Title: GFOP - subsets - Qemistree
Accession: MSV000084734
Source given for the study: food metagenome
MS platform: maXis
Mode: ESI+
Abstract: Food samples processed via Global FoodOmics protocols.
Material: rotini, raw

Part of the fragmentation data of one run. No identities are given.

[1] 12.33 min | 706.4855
706.4840 | 100
447.2986 | 5
409.2604 | 5

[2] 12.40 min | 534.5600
534.5622 | 100
532.3876 | 5
282.2796 | 22

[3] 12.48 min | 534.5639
534.5622 | 100
283.2845 | 5
282.2814 | 11

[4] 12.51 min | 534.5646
534.5626 | 100
296.3323 | 5
282.2801 | 11

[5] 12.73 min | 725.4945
725.4925 | 100
686.4579 | 11
685.4390 | 32
659.6075 | 17
658.6160 | 28
467.3121 | 10

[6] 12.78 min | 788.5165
788.5170 | 100
786.6018 | 3
786.4918 | 5
786.0192 | 7
785.5980 | 6
785.5042 | 9
747.4863 | 5
650.5341 | 3
649.5154 | 5
627.5463 | 3
508.2842 | 6
504.2209 | 3
443.2610 | 3
439.2231 | 5
329.2481 | 4
185.9888 | 3
185.0750 | 8
184.0737 | 82
167.9800 | 8
164.0078 | 3

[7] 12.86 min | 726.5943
724.7939 | 5
686.4373 | 3
685.4415 | 10
660.6141 | 17
659.6132 | 51
659.5458 | 4
658.6116 | 100
447.2935 | 3
380.2448 | 5

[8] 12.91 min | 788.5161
788.5190 | 100
786.5188 | 6
786.0088 | 6
785.5873 | 9
785.5191 | 6
748.4922 | 3
717.6010 | 4
649.5145 | 5
508.2922 | 3
504.2407 | 8
443.2609 | 3
439.2227 | 3
185.0740 | 6
184.0728 | 73
167.9798 | 4
164.0067 | 3

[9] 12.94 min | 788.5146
788.5172 | 100
786.5328 | 3
786.0101 | 4
785.5880 | 6
785.5172 | 4
747.4955 | 4
718.6166 | 3
717.6027 | 5
650.5300 | 2
649.5122 | 3
627.5244 | 3
508.2822 | 3
504.2451 | 6
443.2555 | 2
439.2208 | 6
325.2124 | 2
185.9908 | 4
185.0778 | 8
184.0731 | 50
167.9772 | 4
164.0090 | 5
124.9992 | 2
120.9667 | 2
